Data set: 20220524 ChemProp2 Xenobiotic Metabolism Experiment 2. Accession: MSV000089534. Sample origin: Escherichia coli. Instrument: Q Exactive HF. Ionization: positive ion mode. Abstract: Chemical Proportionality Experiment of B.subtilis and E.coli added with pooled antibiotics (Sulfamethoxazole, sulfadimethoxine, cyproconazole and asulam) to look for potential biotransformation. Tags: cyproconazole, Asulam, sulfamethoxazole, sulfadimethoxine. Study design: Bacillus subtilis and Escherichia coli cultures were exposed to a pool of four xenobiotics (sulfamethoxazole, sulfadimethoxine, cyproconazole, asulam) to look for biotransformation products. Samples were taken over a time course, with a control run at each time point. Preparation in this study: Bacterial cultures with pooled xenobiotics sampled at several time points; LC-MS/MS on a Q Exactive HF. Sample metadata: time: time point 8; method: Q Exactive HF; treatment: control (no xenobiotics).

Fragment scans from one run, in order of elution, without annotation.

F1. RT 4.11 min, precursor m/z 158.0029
mz,intensity
125.0026,100
97.0080,38
106.9922,22
78.9976,10
72.0815,7
113.0598,5
148.0187,4

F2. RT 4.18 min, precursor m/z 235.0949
mz,intensity
207.0997,100
180.0892,8
206.0957,7
235.0935,4
179.1065,4

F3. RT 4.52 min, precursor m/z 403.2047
mz,intensity
249.1303,100
403.2060,23
278.1575,21
70.0657,16
78.9044,5

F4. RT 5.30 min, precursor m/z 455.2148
mz,intensity
105.0702,100
455.2158,54
303.1486,19
351.1510,13
249.1379,10
224.9281,10
293.1297,7
159.1814,4
53.9464,4

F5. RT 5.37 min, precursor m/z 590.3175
mz,intensity
74.0970,100
57.0706,17
221.2392,10
331.7189,6

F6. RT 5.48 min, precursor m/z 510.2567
mz,intensity
167.9796,100
510.2568,81
124.9376,67
449.2021,42
185.9903,35
142.9481,18
467.2156,15
224.9478,8
176.9921,5
495.8800,4

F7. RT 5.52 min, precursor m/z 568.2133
mz,intensity
449.2030,100
510.2566,51
167.9790,28
224.9504,10
124.9373,10
251.7984,6
65.0961,5

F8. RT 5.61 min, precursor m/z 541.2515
mz,intensity
198.9741,100
449.2035,99
541.2516,17
124.9376,8
449.1342,6
303.3235,5

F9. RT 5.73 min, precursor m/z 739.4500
mz,intensity
198.9743,100
739.4490,35
220.8757,11
216.9842,9
423.1858,6
176.9922,6
287.1944,5

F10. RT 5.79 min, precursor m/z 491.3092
mz,intensity
105.0702,100
491.3083,94
339.2434,25
387.2486,13
285.2314,12
329.2226,7
224.9512,5
311.2131,5

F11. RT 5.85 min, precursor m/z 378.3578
mz,intensity
74.0970,100
217.7625,47
57.0705,11
303.3325,10
338.6558,5
112.9446,5
68.9919,4

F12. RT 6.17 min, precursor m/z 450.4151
mz,intensity
74.0970,100
217.7744,58
303.3242,15
67.8389,7
57.4311,6
107.6773,6
130.6923,6
138.2103,6
54.3114,6

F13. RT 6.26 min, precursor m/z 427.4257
mz,intensity
74.0970,100
221.0590,14
221.0336,12
57.0704,8
303.3317,8
369.9003,6

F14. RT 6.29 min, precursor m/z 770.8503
mz,intensity
226.9512,100
90.9771,68
158.9639,60
219.2219,17
362.9257,11
219.2473,11
83.0687,5
453.0000,5
177.9130,5
54.9914,4

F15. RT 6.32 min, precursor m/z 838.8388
mz,intensity
226.9514,100
158.9641,46
90.9770,36
362.9264,17
303.3342,10
294.9390,9
545.6696,5
754.4490,4

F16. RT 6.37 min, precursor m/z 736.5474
mz,intensity
74.0970,100
57.0705,19
167.9800,11
495.2630,10
224.9661,9
124.9377,7
65.0887,6

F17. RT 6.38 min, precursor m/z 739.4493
mz,intensity
198.9742,100
739.4480,28
218.2282,17
423.1888,7
216.9848,6
118.0501,6
287.1951,5
176.9915,5
198.9952,5
475.2394,5

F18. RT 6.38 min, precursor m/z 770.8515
mz,intensity
226.9515,100
158.9640,60
90.9771,57
218.0663,24
218.0932,14
303.3285,9
79.9055,5
72.9014,5
413.3954,5
493.9747,5
85.9182,5
73.0474,5

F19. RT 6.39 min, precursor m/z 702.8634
mz,intensity
226.9510,100
90.9771,63
158.9643,55

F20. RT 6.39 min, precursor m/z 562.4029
mz,intensity
74.0970,100
57.0705,11
303.3375,5

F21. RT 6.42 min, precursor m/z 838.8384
mz,intensity
226.9513,100
158.9642,54
90.9769,46
362.9258,16
294.9361,9
224.9636,7
675.1959,6
116.1120,6
588.5123,6

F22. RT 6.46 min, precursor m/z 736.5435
mz,intensity
74.0970,100
217.9895,50
57.0705,14
495.2654,13
167.9796,13
303.3225,11
439.2012,8
255.8234,6
191.9125,5
87.8724,5

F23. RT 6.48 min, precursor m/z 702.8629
mz,intensity
226.9515,100
90.9770,67
158.9641,65
362.9264,4

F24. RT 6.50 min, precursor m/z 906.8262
mz,intensity
226.9514,100
158.9640,46
90.9770,42
362.9245,19
303.3296,13
430.9126,7
847.0728,6
439.1246,5
342.3567,5
267.3233,5
645.2639,5
217.8224,5
66.9944,5

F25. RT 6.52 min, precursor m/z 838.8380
mz,intensity
226.9518,100
158.9643,48
90.9772,43
362.9265,17
224.9761,8
430.9103,6
473.0443,5
267.1746,5

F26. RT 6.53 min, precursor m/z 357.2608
mz,intensity
357.2605,100
217.6108,21
217.6378,10
303.3365,8
58.4334,3
73.9088,3

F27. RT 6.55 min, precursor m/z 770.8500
mz,intensity
226.9514,100
158.9640,50
90.9771,48
362.9256,10
303.3146,7

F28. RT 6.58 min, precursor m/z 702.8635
mz,intensity
226.9514,100
90.9771,76
158.9641,67
362.9242,6

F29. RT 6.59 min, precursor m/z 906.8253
mz,intensity
226.9516,100
158.9641,59
90.9771,52
362.9260,20
430.9133,10
303.3184,9
602.1899,7
273.2635,7
347.9160,7
555.6273,6
485.2524,6
769.5581,6
164.0337,6
318.2081,6
227.2194,5

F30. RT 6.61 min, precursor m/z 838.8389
mz,intensity
226.9513,100
158.9641,48
90.9771,42
362.9274,17
303.3441,6
294.9375,5
303.3099,5
79.9034,4
111.9030,4

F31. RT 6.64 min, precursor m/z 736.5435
mz,intensity
74.0970,100
57.0706,12
439.2014,10
495.2648,10
224.9652,7
383.1381,6
551.3252,5
490.0276,5
167.9807,5
51.9053,4
72.0372,4

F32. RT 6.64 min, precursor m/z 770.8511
mz,intensity
226.9512,100
158.9641,55
90.9772,52
362.9247,9
303.3378,7
226.9265,5

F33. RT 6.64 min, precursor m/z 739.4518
mz,intensity
198.9742,100
216.9847,7
198.9950,7
475.2413,5
423.1881,5
483.2917,4

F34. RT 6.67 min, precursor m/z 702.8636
mz,intensity
226.9514,100
158.9642,62
90.9771,56
362.9249,6

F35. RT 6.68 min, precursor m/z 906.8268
mz,intensity
226.9510,100
158.9642,47
90.9771,43
362.9273,26
430.9134,12
294.9366,10
293.8973,6
388.6750,6
303.3391,6
185.7904,6
432.2560,6
63.0867,5
199.8757,5
72.8794,5
337.8013,5

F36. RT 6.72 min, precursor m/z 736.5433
mz,intensity
74.0970,100
57.0706,14
495.2675,6
551.3260,6
250.2316,5
383.1369,5

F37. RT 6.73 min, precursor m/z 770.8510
mz,intensity
226.9513,100
90.9771,58
158.9642,52
221.2507,11
362.9246,10
294.9378,5

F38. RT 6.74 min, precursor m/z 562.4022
mz,intensity
74.0970,100
57.0704,12
562.3960,9
377.1864,6

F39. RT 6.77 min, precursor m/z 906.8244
mz,intensity
226.9512,100
90.9770,48
158.9642,45
362.9274,23
218.8255,21
218.7990,11
303.3383,8
430.9120,8
294.9410,5
872.9312,5
155.1798,5

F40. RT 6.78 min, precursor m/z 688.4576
mz,intensity
74.0970,100
133.1014,32
57.0705,17
219.2356,12
147.0805,10
